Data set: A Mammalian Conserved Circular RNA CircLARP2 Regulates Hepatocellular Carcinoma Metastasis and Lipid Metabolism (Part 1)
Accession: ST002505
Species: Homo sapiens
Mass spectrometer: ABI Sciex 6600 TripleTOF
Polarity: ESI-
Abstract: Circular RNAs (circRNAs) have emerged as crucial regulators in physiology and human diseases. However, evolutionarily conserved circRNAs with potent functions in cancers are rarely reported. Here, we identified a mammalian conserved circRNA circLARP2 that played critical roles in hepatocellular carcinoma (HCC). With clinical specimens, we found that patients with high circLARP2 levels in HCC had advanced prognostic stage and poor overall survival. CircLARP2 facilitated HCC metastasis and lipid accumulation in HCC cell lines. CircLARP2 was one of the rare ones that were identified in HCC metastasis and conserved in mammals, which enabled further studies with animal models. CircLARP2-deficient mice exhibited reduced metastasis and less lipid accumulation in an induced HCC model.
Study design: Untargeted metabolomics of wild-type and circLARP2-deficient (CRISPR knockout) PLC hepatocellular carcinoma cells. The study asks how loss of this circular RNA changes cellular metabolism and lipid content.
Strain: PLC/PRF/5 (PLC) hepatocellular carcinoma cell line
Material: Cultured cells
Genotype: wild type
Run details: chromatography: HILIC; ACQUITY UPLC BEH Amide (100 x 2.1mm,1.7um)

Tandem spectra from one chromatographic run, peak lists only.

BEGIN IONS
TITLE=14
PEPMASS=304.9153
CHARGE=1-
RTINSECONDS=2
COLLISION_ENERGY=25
146.9608 17
174.9560 100
248.9250 1
276.9208 1
304.9149 3
END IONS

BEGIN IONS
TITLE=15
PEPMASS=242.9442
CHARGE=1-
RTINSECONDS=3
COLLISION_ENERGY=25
146.9608 26
148.9566 2
174.9559 100
END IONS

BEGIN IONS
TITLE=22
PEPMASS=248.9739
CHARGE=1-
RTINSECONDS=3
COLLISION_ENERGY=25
112.9850 100
136.9101 1
136.9317 2
180.9125 28
180.9240 11
180.9723 4
198.9254 2
213.8120 3
248.9740 99
END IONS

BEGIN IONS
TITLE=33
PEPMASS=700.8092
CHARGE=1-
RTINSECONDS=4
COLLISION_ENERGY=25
75.8815 21
112.9847 67
125.0312 23
226.7364 29
249.9836 24
297.7133 27
304.9153 100
455.7342 27
521.9073 27
END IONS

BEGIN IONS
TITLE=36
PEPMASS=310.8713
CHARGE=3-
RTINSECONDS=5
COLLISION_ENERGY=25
146.9608 4
174.9559 100
180.8995 1
242.9440 10
267.0301 1
282.8795 4
310.8748 4
END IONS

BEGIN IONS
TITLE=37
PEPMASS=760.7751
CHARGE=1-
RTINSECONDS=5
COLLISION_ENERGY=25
112.9848 97
122.0069 46
184.9852 52
215.2662 100
301.9473 55
352.9238 66
END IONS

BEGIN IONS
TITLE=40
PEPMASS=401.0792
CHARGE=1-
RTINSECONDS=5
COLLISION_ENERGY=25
81.9301 8
105.1442 9
112.9846 37
124.0974 8
174.9560 13
179.1069 8
248.9068 16
264.8732 15
282.7367 9
313.1005 42
331.1109 100
333.0017 8
357.0898 72
END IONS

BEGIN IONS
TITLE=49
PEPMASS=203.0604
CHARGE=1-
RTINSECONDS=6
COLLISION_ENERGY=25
114.9381 6
118.9656 11
118.9868 1
118.9972 1
129.0037 1
146.9619 1
156.9990 5
158.9972 5
161.0129 100
175.0652 1
184.8759 2
184.9502 1
201.0448 2
203.0605 24
END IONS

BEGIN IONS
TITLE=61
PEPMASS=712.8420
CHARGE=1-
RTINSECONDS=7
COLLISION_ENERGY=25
101.8808 7
102.9557 9
112.9847 20
129.9753 7
174.9559 16
304.9149 100
344.2480 7
372.9040 19
440.8289 16
540.1532 8
END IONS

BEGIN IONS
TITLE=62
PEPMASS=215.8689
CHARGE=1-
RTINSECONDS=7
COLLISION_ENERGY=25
86.9425 6
103.9505 7
125.8729 93
157.8627 100
213.9618 25
END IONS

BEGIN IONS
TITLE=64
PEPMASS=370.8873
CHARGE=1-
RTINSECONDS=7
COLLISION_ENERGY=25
166.9238 100
174.9558 40
234.9122 15
301.9463 22
END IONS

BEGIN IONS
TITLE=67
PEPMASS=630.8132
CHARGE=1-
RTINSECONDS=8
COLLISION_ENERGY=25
83.5669 67
96.4439 69
98.1643 68
112.9846 100
237.4434 71
278.9129 86
400.8712 84
END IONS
